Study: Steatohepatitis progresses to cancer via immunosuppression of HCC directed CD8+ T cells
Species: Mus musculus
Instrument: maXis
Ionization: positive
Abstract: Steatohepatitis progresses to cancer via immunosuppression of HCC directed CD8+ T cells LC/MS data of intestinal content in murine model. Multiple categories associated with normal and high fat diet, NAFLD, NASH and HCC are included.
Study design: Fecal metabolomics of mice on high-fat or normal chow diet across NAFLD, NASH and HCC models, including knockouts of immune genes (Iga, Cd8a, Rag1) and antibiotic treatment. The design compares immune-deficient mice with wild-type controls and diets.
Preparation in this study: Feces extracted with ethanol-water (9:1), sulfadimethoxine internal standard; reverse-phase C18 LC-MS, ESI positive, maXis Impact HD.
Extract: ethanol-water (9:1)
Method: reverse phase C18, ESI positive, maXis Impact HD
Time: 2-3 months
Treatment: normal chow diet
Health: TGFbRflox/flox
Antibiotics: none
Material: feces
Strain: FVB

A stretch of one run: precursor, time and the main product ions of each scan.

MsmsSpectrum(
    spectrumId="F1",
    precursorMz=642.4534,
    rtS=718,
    m_z=[81.075, 173.078, 216.136, 321.239, 335.155, 336.149, 347.257, 348.256, 349.162, 366.200, 404.220, 420.255, 472.281, 610.415, 624.445, 625.444, 639.461, 642.457],
    height=[12, 12, 14, 31, 12, 15, 100, 34, 14, 12, 50, 11, 60, 12, 53, 43, 42, 67]
)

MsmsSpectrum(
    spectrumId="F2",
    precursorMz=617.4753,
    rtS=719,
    m_z=[109.098, 158.061, 181.197, 263.169, 264.139, 333.201, 339.192, 347.258, 421.223, 443.174, 460.277, 577.449, 598.452, 614.436, 614.486, 615.386, 615.463, 617.474],
    height=[5, 4, 5, 5, 5, 7, 6, 13, 5, 5, 6, 6, 5, 10, 5, 8, 68, 100]
)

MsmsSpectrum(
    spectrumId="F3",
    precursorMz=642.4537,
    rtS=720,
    m_z=[216.135, 217.148, 321.241, 322.243, 325.273, 347.254, 348.166, 348.259, 351.187, 404.225, 472.291, 624.446, 639.448, 642.456],
    height=[3, 2, 46, 5, 3, 100, 2, 16, 3, 4, 4, 6, 3, 11]
)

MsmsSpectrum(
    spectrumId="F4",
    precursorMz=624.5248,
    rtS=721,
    m_z=[95.086, 109.099, 121.102, 157.132, 181.117, 215.158, 243.213, 261.217, 279.231, 280.237, 307.261, 325.274, 326.271, 621.445, 621.509, 622.022, 622.464, 622.519],
    height=[20, 9, 20, 9, 13, 9, 24, 14, 34, 18, 28, 100, 19, 23, 15, 12, 22, 9]
)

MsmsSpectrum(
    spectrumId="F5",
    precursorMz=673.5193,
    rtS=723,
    m_z=[133.102, 205.911, 255.258, 264.243, 281.244, 299.259, 300.252, 357.281, 358.278, 375.245, 375.294, 390.272, 393.265, 533.495, 670.424, 670.461, 671.486, 671.620],
    height=[7, 6, 7, 9, 16, 25, 11, 100, 12, 13, 10, 6, 7, 7, 8, 9, 48, 8]
)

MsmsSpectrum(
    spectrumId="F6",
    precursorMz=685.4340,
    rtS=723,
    m_z=[104.109, 164.011, 184.077, 207.181, 223.849, 244.055, 246.191, 302.963, 355.265, 388.250, 407.300, 625.843, 667.494, 668.495, 681.477, 683.418, 683.490, 685.438],
    height=[7, 5, 7, 6, 8, 5, 6, 6, 11, 11, 7, 6, 20, 9, 8, 6, 23, 100]
)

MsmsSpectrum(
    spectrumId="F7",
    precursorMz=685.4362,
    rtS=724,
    m_z=[117.092, 146.110, 210.023, 283.282, 387.249, 452.785, 536.305, 547.104, 549.369, 581.143, 667.479, 668.498, 669.499, 682.472, 682.623, 683.456, 683.514, 685.439],
    height=[5, 6, 5, 8, 13, 6, 5, 5, 5, 5, 27, 7, 7, 6, 5, 12, 16, 100]
)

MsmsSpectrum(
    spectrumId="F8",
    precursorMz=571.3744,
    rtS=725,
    m_z=[163.075, 214.163, 246.762, 309.107, 359.900, 365.168, 391.191, 432.217, 433.241, 434.233, 442.290, 503.319, 552.389, 568.409, 568.452, 568.564, 569.423, 571.374],
    height=[5, 4, 6, 5, 4, 5, 8, 4, 19, 6, 5, 5, 5, 10, 9, 7, 9, 100]
)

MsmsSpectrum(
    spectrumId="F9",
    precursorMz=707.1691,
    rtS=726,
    m_z=[151.045, 168.061, 225.037, 225.064, 286.006, 355.070, 356.071, 359.022, 361.026, 371.108, 372.104, 373.100, 447.115, 703.537, 705.476, 705.528, 705.600, 707.167],
    height=[1, 1, 1, 1, 1, 1, 1, 1, 3, 2, 3, 2, 2, 1, 2, 3, 1, 100]
)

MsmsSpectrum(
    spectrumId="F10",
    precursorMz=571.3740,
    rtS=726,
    m_z=[147.117, 216.137, 238.114, 280.231, 300.295, 311.127, 365.172, 391.185, 398.269, 415.225, 433.237, 434.243, 435.246, 552.439, 568.421, 568.547, 569.419, 571.378],
    height=[7, 9, 6, 6, 9, 8, 9, 7, 6, 8, 19, 9, 11, 6, 6, 11, 11, 100]
)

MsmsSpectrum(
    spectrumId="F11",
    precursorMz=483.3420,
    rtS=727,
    m_z=[83.087, 99.082, 129.053, 179.004, 219.870, 232.129, 243.065, 263.236, 316.946, 420.234, 437.340, 439.264, 441.297, 457.900, 469.264, 480.356, 481.358, 483.343],
    height=[5, 7, 6, 5, 4, 4, 4, 4, 4, 6, 7, 4, 6, 5, 7, 7, 10, 100]
)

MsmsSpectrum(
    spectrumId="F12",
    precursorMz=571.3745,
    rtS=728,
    m_z=[144.087, 147.120, 180.073, 216.136, 241.216, 367.182, 398.269, 399.321, 433.178, 433.234, 434.243, 514.434, 546.317, 554.358, 568.563, 569.402, 569.573, 571.376],
    height=[4, 5, 5, 6, 5, 5, 4, 5, 4, 19, 8, 6, 7, 5, 9, 10, 7, 100]
)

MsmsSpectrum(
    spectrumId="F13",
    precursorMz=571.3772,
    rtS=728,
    m_z=[86.070, 130.088, 145.102, 295.190, 329.136, 353.188, 365.182, 379.187, 391.185, 433.233, 434.243, 435.241, 566.888, 569.198, 569.260, 569.410, 569.554, 571.381],
    height=[8, 7, 7, 7, 8, 7, 25, 10, 8, 30, 18, 20, 8, 8, 7, 14, 9, 100]
)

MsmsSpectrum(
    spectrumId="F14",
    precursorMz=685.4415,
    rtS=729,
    m_z=[95.083, 123.115, 137.141, 184.117, 244.923, 262.252, 288.204, 355.068, 355.696, 387.246, 506.488, 521.369, 667.491, 668.489, 682.489, 682.610, 683.479, 685.432],
    height=[4, 9, 5, 4, 4, 5, 5, 6, 4, 5, 8, 5, 28, 18, 10, 5, 24, 100]
)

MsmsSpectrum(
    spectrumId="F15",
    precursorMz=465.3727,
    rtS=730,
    m_z=[107.964, 153.026, 166.092, 172.079, 173.081, 179.061, 188.115, 191.036, 195.118, 201.116, 341.209, 355.228, 401.011, 404.202, 432.374, 462.421, 463.351, 465.373],
    height=[9, 8, 9, 10, 8, 11, 7, 8, 7, 7, 7, 10, 6, 6, 6, 15, 20, 100]
)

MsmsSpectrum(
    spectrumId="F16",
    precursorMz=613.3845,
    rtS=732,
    m_z=[109.098, 135.119, 170.086, 287.241, 313.178, 329.252, 423.368, 492.372, 529.353, 571.373, 588.348, 595.473, 610.344, 610.404, 610.563, 611.361, 611.461, 613.388],
    height=[3, 6, 3, 3, 3, 4, 4, 3, 3, 10, 3, 5, 4, 6, 5, 5, 10, 100]
)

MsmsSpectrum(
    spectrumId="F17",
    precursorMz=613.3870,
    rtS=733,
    m_z=[90.060, 97.064, 121.099, 137.062, 173.098, 201.166, 212.099, 217.195, 329.175, 331.261, 336.230, 518.400, 571.370, 610.425, 610.491, 611.337, 611.430, 613.385],
    height=[11, 12, 10, 10, 11, 11, 12, 15, 14, 11, 11, 11, 17, 13, 14, 11, 21, 100]
)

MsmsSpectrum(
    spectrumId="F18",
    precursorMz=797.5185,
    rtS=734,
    m_z=[161.133, 184.073, 335.251, 337.242, 366.156, 372.727, 394.037, 408.263, 441.291, 453.295, 519.295, 521.303, 583.394, 592.844, 793.566, 794.517, 795.614, 797.519],
    height=[3, 3, 3, 3, 3, 3, 4, 4, 4, 4, 12, 3, 3, 4, 6, 3, 5, 100]
)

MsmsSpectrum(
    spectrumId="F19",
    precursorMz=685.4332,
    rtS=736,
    m_z=[166.127, 180.148, 184.078, 231.140, 371.105, 387.242, 390.227, 457.260, 467.064, 547.494, 612.961, 667.494, 668.480, 682.468, 683.385, 683.491, 683.566, 685.440],
    height=[9, 4, 6, 5, 5, 5, 4, 4, 4, 8, 5, 9, 6, 10, 4, 22, 5, 100]
)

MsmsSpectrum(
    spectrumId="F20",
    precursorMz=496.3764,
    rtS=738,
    m_z=[157.083, 172.083, 173.083, 177.164, 186.092, 188.107, 190.089, 201.115, 202.119, 203.120, 216.139, 217.144, 473.849, 490.374, 493.272, 494.563, 496.377],
    height=[3, 6, 10, 2, 4, 3, 2, 36, 7, 2, 100, 16, 2, 2, 3, 10, 16]
)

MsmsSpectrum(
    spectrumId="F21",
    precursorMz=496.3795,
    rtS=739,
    m_z=[101.071, 172.075, 173.083, 186.091, 188.104, 201.116, 216.138, 217.143, 287.131, 360.209, 453.359, 475.270, 481.349, 493.294, 494.358, 494.489, 494.528, 494.565],
    height=[4, 8, 7, 14, 11, 34, 100, 29, 4, 5, 5, 4, 4, 5, 5, 9, 5, 15]
)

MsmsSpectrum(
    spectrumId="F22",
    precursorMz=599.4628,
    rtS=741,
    m_z=[174.013, 281.240, 319.224, 320.230, 327.342, 333.295, 358.191, 380.037, 407.374, 473.242, 557.409, 562.419, 596.368, 596.429, 597.298, 597.451, 597.511, 599.463],
    height=[1, 2, 6, 2, 1, 1, 1, 1, 1, 1, 1, 1, 2, 3, 2, 18, 1, 100]
)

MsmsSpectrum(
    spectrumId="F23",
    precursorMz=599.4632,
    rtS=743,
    m_z=[109.102, 177.059, 192.001, 219.137, 297.135, 303.245, 319.229, 321.059, 362.268, 406.209, 456.134, 574.307, 581.461, 592.304, 596.405, 597.453, 597.539, 599.464],
    height=[1, 2, 1, 2, 2, 2, 6, 2, 2, 2, 2, 2, 2, 2, 7, 10, 2, 100]
)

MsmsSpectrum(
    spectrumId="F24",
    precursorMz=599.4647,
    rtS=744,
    m_z=[194.998, 199.176, 319.229, 320.223, 323.253, 334.196, 351.307, 404.225, 557.357, 585.465, 596.376, 596.426, 596.477, 596.592, 597.403, 597.450, 597.542, 599.463],
    height=[2, 2, 11, 3, 2, 2, 2, 2, 2, 2, 2, 3, 2, 3, 2, 14, 2, 100]
)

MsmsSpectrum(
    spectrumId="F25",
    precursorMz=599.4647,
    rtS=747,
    m_z=[91.056, 99.076, 245.152, 300.210, 314.312, 319.224, 320.225, 321.235, 337.251, 344.182, 388.092, 433.280, 512.353, 572.408, 581.301, 597.317, 597.446, 599.464],
    height=[4, 4, 4, 5, 4, 36, 7, 5, 4, 4, 4, 5, 4, 4, 4, 8, 16, 100]
)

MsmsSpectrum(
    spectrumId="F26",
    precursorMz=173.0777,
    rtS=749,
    m_z=[130.063, 131.086, 173.078],
    height=[43, 14, 100]
)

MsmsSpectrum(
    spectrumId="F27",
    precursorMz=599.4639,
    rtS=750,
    m_z=[133.092, 161.048, 169.091, 173.084, 204.098, 227.103, 260.103, 285.156, 296.199, 319.222, 320.231, 460.192, 596.432, 596.456, 596.597, 597.390, 597.446, 599.462],
    height=[5, 3, 4, 3, 4, 4, 3, 4, 4, 21, 4, 4, 4, 6, 3, 6, 33, 100]
)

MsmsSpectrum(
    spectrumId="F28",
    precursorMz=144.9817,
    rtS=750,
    m_z=[104.044, 119.962, 121.967, 131.957, 144.983],
    height=[14, 8, 100, 10, 72]
)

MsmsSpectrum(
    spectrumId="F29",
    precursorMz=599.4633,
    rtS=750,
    m_z=[149.132, 242.130, 300.286, 317.204, 318.327, 319.225, 431.869, 531.405, 557.506, 596.429, 596.536, 596.590, 596.939, 597.404, 597.451, 597.520, 597.594, 599.461],
    height=[4, 4, 4, 5, 4, 35, 4, 4, 4, 11, 5, 7, 6, 10, 41, 7, 4, 100]
)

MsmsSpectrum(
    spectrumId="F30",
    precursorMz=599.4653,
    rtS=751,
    m_z=[121.102, 190.906, 194.998, 241.221, 243.121, 273.173, 315.211, 319.219, 320.231, 321.230, 435.733, 500.376, 565.389, 575.187, 596.445, 596.519, 597.449, 599.464],
    height=[2, 3, 3, 3, 3, 2, 3, 13, 6, 4, 2, 3, 3, 3, 9, 3, 26, 100]
)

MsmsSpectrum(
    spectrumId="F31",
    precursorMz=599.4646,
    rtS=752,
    m_z=[124.083, 200.100, 230.011, 280.851, 283.168, 290.155, 317.210, 319.229, 373.923, 443.302, 549.846, 579.231, 596.422, 596.922, 597.356, 597.443, 597.544, 599.463],
    height=[4, 4, 4, 5, 5, 5, 8, 22, 4, 5, 6, 5, 24, 5, 4, 37, 4, 100]
)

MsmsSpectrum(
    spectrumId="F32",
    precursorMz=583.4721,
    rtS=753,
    m_z=[101.071, 142.047, 143.088, 235.127, 236.126, 336.942, 349.266, 355.282, 385.398, 397.340, 428.275, 459.381, 559.498, 581.224, 581.388, 581.416, 581.457, 583.467],
    height=[12, 5, 6, 14, 6, 7, 6, 6, 7, 9, 6, 6, 6, 6, 6, 14, 14, 100]
)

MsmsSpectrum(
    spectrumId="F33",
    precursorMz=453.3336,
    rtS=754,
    m_z=[82.947, 95.019, 155.014, 177.135, 179.037, 187.038, 188.046, 211.112, 360.738, 408.227, 412.260, 414.993, 415.287, 437.343, 451.312, 451.340, 451.801, 453.333],
    height=[6, 4, 4, 5, 5, 34, 8, 7, 5, 5, 4, 6, 5, 4, 8, 6, 7, 100]
)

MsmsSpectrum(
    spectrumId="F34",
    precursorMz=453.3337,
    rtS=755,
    m_z=[116.982, 124.087, 174.121, 175.125, 184.135, 184.893, 187.036, 188.040, 201.081, 220.947, 285.815, 322.120, 407.302, 408.782, 451.217, 451.273, 451.352, 453.338],
    height=[8, 6, 8, 8, 8, 7, 39, 13, 6, 7, 6, 7, 10, 7, 10, 10, 11, 100]
)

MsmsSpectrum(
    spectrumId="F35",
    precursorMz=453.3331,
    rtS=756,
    m_z=[101.062, 149.023, 183.054, 187.039, 205.048, 216.144, 269.856, 282.822, 292.811, 409.171, 412.261, 420.259, 435.794, 451.240, 451.318, 451.345, 451.388, 453.331],
    height=[9, 5, 8, 33, 5, 7, 7, 6, 5, 6, 8, 6, 9, 9, 7, 14, 5, 100]
)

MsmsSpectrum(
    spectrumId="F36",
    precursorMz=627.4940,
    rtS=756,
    m_z=[145.103, 211.084, 237.230, 259.196, 275.195, 294.241, 324.292, 347.267, 361.152, 383.186, 543.654, 609.487, 611.493, 613.890, 616.475, 625.324, 625.465, 627.488],
    height=[11, 8, 10, 8, 8, 17, 8, 14, 9, 10, 10, 24, 11, 8, 9, 9, 83, 100]
)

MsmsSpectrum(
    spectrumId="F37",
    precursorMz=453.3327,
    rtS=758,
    m_z=[95.084, 108.053, 137.005, 155.011, 174.104, 183.039, 184.046, 184.896, 187.011, 187.033, 189.009, 190.997, 218.155, 286.814, 299.246, 352.302, 451.270, 453.335],
    height=[12, 4, 7, 8, 5, 4, 5, 5, 6, 21, 4, 7, 6, 6, 4, 6, 4, 100]
)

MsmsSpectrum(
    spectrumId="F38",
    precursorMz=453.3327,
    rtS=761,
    m_z=[119.084, 133.089, 145.102, 187.036, 189.044, 205.050, 218.017, 286.941, 300.115, 310.135, 344.944, 361.343, 413.257, 451.133, 451.245, 451.355, 453.333],
    height=[3, 4, 4, 29, 3, 3, 5, 3, 4, 2, 3, 3, 2, 2, 3, 5, 100]
)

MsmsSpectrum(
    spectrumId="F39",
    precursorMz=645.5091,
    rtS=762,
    m_z=[164.922, 191.093, 225.821, 232.134, 240.033, 363.249, 365.276, 542.254, 580.522, 588.067, 624.450, 627.432, 642.466, 642.505, 642.565, 643.400, 643.493, 645.516],
    height=[10, 5, 6, 6, 5, 4, 6, 5, 4, 5, 7, 5, 14, 10, 6, 6, 69, 100]
)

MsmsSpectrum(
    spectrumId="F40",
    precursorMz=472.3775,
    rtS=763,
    m_z=[140.997, 145.089, 173.087, 174.084, 186.093, 201.115, 202.120, 207.113, 216.138, 217.141, 427.357, 469.365, 470.289, 470.362, 472.382],
    height=[2, 3, 11, 3, 3, 42, 5, 2, 100, 8, 2, 19, 3, 17, 8]
)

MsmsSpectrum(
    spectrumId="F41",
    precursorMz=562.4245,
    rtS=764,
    m_z=[109.102, 280.096, 293.108, 294.109, 294.157, 295.117, 308.129, 309.130, 351.180, 364.177, 378.204, 392.221, 420.257, 546.391, 559.376, 559.518, 560.519, 562.425],
    height=[4, 5, 6, 22, 6, 5, 19, 4, 4, 5, 13, 12, 5, 5, 12, 9, 6, 100]
)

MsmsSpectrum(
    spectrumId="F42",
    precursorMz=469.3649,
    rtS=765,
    m_z=[162.906, 172.077, 173.086, 187.100, 188.108, 201.113, 202.117, 216.138, 217.146, 239.228, 257.235, 327.040, 346.661, 372.286, 466.368, 466.537, 467.115, 469.369],
    height=[7, 16, 9, 13, 10, 72, 12, 100, 13, 7, 9, 7, 9, 8, 10, 19, 8, 66]
)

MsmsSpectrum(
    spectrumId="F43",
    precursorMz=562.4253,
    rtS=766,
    m_z=[294.115, 308.129, 309.128, 378.203, 379.202, 406.231, 434.267, 448.277, 462.303, 542.488, 546.393, 559.131, 559.379, 559.514, 559.881, 560.131, 560.435, 562.423],
    height=[18, 28, 6, 12, 6, 8, 6, 8, 9, 9, 7, 8, 13, 11, 8, 9, 9, 100]
)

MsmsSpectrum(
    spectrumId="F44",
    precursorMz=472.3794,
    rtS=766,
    m_z=[136.081, 158.098, 165.087, 173.083, 177.090, 186.090, 201.083, 201.118, 205.019, 207.102, 216.140, 217.143, 219.136, 247.129, 327.209, 469.366, 470.365, 472.385],
    height=[7, 8, 6, 5, 4, 6, 7, 12, 4, 4, 100, 9, 4, 7, 6, 15, 28, 16]
)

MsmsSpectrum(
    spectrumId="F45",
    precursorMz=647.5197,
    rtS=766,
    m_z=[115.967, 119.046, 123.115, 157.123, 213.932, 232.910, 238.946, 264.864, 320.887, 349.163, 363.244, 364.258, 366.270, 425.074, 644.493, 645.395, 645.509, 647.522],
    height=[9, 6, 6, 5, 9, 10, 7, 6, 6, 6, 6, 13, 9, 6, 25, 8, 81, 100]
)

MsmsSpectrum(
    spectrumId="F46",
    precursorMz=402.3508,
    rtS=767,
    m_z=[85.099, 99.112, 111.046, 123.114, 124.044, 132.082, 136.052, 137.060, 138.067, 150.064, 166.089, 177.092, 178.102, 181.126, 189.166, 220.149, 383.715, 402.356],
    height=[15, 5, 17, 6, 5, 7, 21, 51, 21, 5, 6, 15, 6, 6, 5, 5, 7, 100]
)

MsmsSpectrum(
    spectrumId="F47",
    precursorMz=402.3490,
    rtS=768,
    m_z=[111.043, 113.133, 121.059, 136.050, 137.058, 138.065, 149.134, 162.066, 163.076, 177.092, 191.103, 256.255, 264.103, 353.155, 369.240, 380.216, 400.223, 402.352],
    height=[22, 5, 6, 15, 38, 23, 5, 6, 5, 20, 7, 5, 5, 5, 7, 5, 5, 100]
)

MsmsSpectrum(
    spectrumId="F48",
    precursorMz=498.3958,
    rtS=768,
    m_z=[159.114, 172.077, 173.085, 174.087, 186.092, 188.107, 201.114, 202.119, 216.138, 217.145, 226.941, 234.158, 323.201, 454.337, 457.367, 458.378, 495.568, 496.370],
    height=[3, 4, 13, 3, 9, 6, 36, 11, 100, 9, 3, 4, 4, 6, 4, 3, 3, 8]
)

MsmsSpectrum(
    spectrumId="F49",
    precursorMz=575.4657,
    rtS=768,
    m_z=[264.273, 270.278, 274.246, 282.282, 300.286, 317.204, 318.299, 319.228, 351.202, 536.514, 554.519, 554.974, 572.513, 573.129, 573.368, 573.448, 573.548, 575.465],
    height=[8, 7, 5, 5, 5, 6, 5, 6, 5, 7, 8, 5, 17, 5, 6, 28, 5, 100]
)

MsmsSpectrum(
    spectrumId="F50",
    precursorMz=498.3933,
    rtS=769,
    m_z=[101.070, 110.107, 145.089, 165.167, 166.097, 172.073, 173.117, 174.091, 186.088, 193.081, 201.116, 202.115, 216.139, 217.141, 454.338, 482.336, 495.569, 496.430],
    height=[4, 4, 5, 4, 4, 8, 5, 4, 11, 4, 42, 11, 100, 8, 6, 4, 10, 5]
)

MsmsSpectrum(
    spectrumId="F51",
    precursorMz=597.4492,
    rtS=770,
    m_z=[202.137, 294.246, 317.190, 319.222, 334.141, 338.239, 345.192, 361.339, 362.331, 364.323, 382.368, 469.361, 583.470, 594.485, 595.387, 595.427, 595.474, 597.451],
    height=[7, 6, 7, 8, 6, 6, 6, 7, 8, 6, 6, 12, 7, 32, 11, 9, 18, 100]
)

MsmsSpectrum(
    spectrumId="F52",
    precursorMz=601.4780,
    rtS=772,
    m_z=[97.039, 101.069, 173.081, 188.113, 219.209, 245.162, 319.171, 319.224, 320.217, 321.244, 361.325, 411.354, 498.411, 534.379, 593.494, 598.453, 599.461, 601.481],
    height=[4, 3, 3, 3, 3, 3, 3, 11, 3, 6, 3, 7, 3, 4, 3, 20, 36, 100]
)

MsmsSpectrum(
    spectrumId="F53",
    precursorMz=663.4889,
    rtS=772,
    m_z=[214.973, 280.829, 299.253, 332.173, 346.244, 347.254, 348.252, 370.247, 523.472, 524.479, 576.458, 649.513, 650.591, 660.498, 660.546, 661.445, 661.494, 663.496],
    height=[3, 3, 3, 3, 3, 3, 3, 4, 29, 6, 3, 4, 3, 7, 7, 5, 8, 100]
)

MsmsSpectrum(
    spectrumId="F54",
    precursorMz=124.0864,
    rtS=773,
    m_z=[102.956, 124.087],
    height=[1, 100]
)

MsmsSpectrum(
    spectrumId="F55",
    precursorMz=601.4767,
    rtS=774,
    m_z=[101.069, 147.124, 245.849, 264.165, 291.828, 301.211, 319.162, 319.233, 321.243, 326.223, 378.875, 539.449, 598.355, 598.454, 599.392, 599.462, 599.689, 601.476],
    height=[5, 5, 4, 4, 4, 4, 4, 7, 4, 4, 4, 5, 6, 18, 6, 62, 4, 100]
)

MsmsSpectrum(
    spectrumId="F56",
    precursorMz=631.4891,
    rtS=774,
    m_z=[90.975, 250.190, 273.186, 295.226, 355.255, 356.266, 373.087, 447.000, 503.972, 550.887, 561.476, 588.404, 612.491, 616.455, 617.474, 628.480, 629.508, 631.490],
    height=[2, 2, 2, 3, 2, 2, 2, 2, 2, 2, 2, 2, 2, 6, 2, 10, 16, 100]
)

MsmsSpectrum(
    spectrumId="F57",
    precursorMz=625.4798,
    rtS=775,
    m_z=[122.086, 147.103, 150.063, 191.149, 229.128, 343.226, 344.255, 349.269, 381.220, 388.285, 536.424, 566.475, 622.432, 622.490, 623.469, 623.539, 623.806, 625.478],
    height=[2, 2, 3, 2, 2, 2, 4, 3, 2, 2, 2, 2, 3, 4, 15, 3, 2, 100]
)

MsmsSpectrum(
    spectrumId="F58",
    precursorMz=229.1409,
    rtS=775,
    m_z=[118.963, 121.081, 135.092, 163.960, 165.965, 184.885, 189.112, 204.101, 229.142],
    height=[4, 10, 10, 10, 7, 13, 8, 10, 100]
)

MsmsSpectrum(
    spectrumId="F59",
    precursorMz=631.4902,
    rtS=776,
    m_z=[111.081, 117.090, 149.096, 189.013, 209.030, 295.226, 299.061, 300.061, 374.274, 389.288, 552.656, 612.506, 616.473, 628.430, 628.494, 628.917, 629.508, 631.492],
    height=[5, 5, 5, 4, 5, 14, 5, 5, 6, 7, 5, 5, 12, 11, 25, 5, 36, 100]
)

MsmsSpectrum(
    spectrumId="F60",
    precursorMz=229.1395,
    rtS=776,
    m_z=[90.975, 107.061, 119.975, 134.964, 148.086, 163.973, 229.142],
    height=[8, 7, 13, 7, 6, 8, 100]
)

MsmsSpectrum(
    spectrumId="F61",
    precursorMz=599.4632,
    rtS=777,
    m_z=[140.114, 149.095, 153.098, 296.868, 301.218, 302.212, 307.279, 315.196, 319.230, 321.243, 322.246, 365.268, 384.396, 596.457, 597.392, 597.454, 597.533, 599.463],
    height=[6, 5, 5, 7, 20, 7, 5, 7, 11, 19, 8, 6, 6, 10, 7, 29, 20, 100]
)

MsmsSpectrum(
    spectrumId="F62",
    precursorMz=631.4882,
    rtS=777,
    m_z=[185.137, 253.197, 269.180, 309.152, 312.829, 337.273, 356.072, 359.258, 526.679, 562.474, 574.181, 594.154, 616.477, 628.497, 628.558, 629.413, 629.514, 631.492],
    height=[8, 8, 8, 7, 10, 8, 8, 10, 9, 7, 10, 9, 8, 27, 8, 15, 75, 100]
)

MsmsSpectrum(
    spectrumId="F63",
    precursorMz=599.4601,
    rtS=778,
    m_z=[155.118, 188.096, 221.083, 289.185, 296.129, 301.213, 302.225, 321.238, 322.147, 322.249, 353.198, 368.379, 556.243, 596.387, 596.439, 597.455, 597.527, 599.467],
    height=[7, 7, 7, 8, 7, 8, 10, 17, 9, 10, 10, 7, 7, 11, 7, 46, 27, 100]
)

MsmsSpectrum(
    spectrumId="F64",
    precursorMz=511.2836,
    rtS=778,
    m_z=[133.062, 142.939, 160.948, 161.128, 162.972, 208.106, 217.194, 230.152, 236.232, 243.941, 264.268, 268.813, 304.978, 426.237, 490.401, 508.525, 508.562, 511.286],
    height=[8, 100, 12, 7, 8, 7, 6, 6, 9, 8, 6, 6, 6, 6, 6, 6, 6, 10]
)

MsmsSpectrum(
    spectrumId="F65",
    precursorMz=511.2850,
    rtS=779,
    m_z=[142.938, 143.937, 144.991, 160.949, 218.114, 264.261, 378.960, 381.795, 472.356, 475.273, 492.398, 492.470, 508.561, 509.249, 509.363, 509.412, 509.582, 511.281],
    height=[100, 9, 7, 47, 8, 17, 8, 7, 8, 7, 7, 25, 29, 8, 9, 12, 12, 51]
)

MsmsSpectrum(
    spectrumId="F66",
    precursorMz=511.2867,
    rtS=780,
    m_z=[142.939, 144.943, 160.951, 238.140, 240.048, 253.273, 264.242, 264.269, 275.161, 333.098, 339.177, 444.733, 444.809, 462.292, 469.321, 474.506, 492.481, 509.344],
    height=[100, 9, 21, 10, 12, 11, 23, 41, 12, 10, 10, 10, 10, 10, 14, 13, 18, 17]
)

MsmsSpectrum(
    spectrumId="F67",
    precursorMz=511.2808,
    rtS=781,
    m_z=[142.939, 160.948, 201.053, 264.270, 265.275, 275.809, 336.791, 370.942, 468.659, 475.270, 492.484, 494.485, 508.854, 509.199, 509.480, 509.540, 509.584, 511.285],
    height=[100, 5, 5, 15, 5, 5, 7, 7, 5, 5, 19, 5, 6, 5, 6, 5, 5, 14]
)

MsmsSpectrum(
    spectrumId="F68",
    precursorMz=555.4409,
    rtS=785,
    m_z=[142.939, 231.061, 240.237, 276.133, 277.138, 284.297, 452.372, 511.216, 511.275, 512.282, 529.304, 533.490, 534.510, 536.316, 536.496, 538.514, 540.470, 555.441],
    height=[20, 4, 4, 9, 8, 12, 8, 4, 8, 8, 5, 4, 4, 4, 10, 5, 4, 100]
)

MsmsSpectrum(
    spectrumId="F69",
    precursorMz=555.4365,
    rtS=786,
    m_z=[142.937, 147.113, 203.137, 216.925, 276.137, 282.283, 296.126, 299.239, 352.255, 411.934, 511.271, 512.279, 520.511, 529.315, 537.490, 538.522, 553.436, 555.434],
    height=[15, 4, 5, 7, 4, 6, 4, 5, 5, 4, 10, 11, 7, 4, 6, 7, 5, 100]
)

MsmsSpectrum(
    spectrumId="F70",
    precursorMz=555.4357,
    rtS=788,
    m_z=[109.098, 142.938, 198.141, 217.104, 233.205, 264.269, 276.133, 294.235, 355.069, 402.889, 511.284, 512.286, 538.521, 539.511, 552.242, 552.618, 553.430, 555.443],
    height=[7, 42, 8, 9, 10, 10, 26, 10, 8, 10, 18, 13, 11, 16, 8, 8, 13, 100]
)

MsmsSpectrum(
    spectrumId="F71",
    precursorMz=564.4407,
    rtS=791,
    m_z=[188.109, 189.115, 202.121, 203.126, 217.147, 252.261, 438.346, 439.351, 543.494, 548.409, 549.412, 550.419, 561.395, 561.450, 561.520, 561.861, 562.445, 564.442],
    height=[5, 5, 13, 3, 5, 3, 13, 4, 3, 30, 11, 6, 4, 8, 3, 3, 54, 100]
)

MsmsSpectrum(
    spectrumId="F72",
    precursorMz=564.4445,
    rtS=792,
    m_z=[172.000, 173.081, 188.107, 201.110, 202.121, 217.142, 399.771, 438.344, 520.376, 521.383, 548.300, 548.408, 549.414, 550.418, 561.401, 561.452, 562.442, 564.443],
    height=[3, 4, 3, 4, 7, 3, 3, 12, 8, 3, 4, 36, 14, 4, 4, 6, 29, 100]
)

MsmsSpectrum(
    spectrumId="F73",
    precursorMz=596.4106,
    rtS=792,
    m_z=[142.940, 163.076, 173.086, 204.100, 205.109, 294.143, 320.127, 322.144, 323.148, 324.161, 348.160, 376.195, 445.261, 511.306, 512.316, 593.475, 593.662, 596.406],
    height=[13, 7, 7, 69, 9, 9, 8, 14, 25, 11, 13, 11, 8, 6, 18, 11, 8, 100]
)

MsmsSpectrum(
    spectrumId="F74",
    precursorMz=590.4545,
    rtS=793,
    m_z=[142.939, 202.121, 205.192, 314.110, 383.174, 385.204, 498.453, 546.393, 548.407, 574.425, 575.423, 587.464, 587.544, 588.268, 588.406, 588.488, 588.553, 590.455],
    height=[4, 6, 3, 3, 3, 4, 2, 4, 3, 33, 10, 4, 5, 3, 2, 4, 3, 100]
)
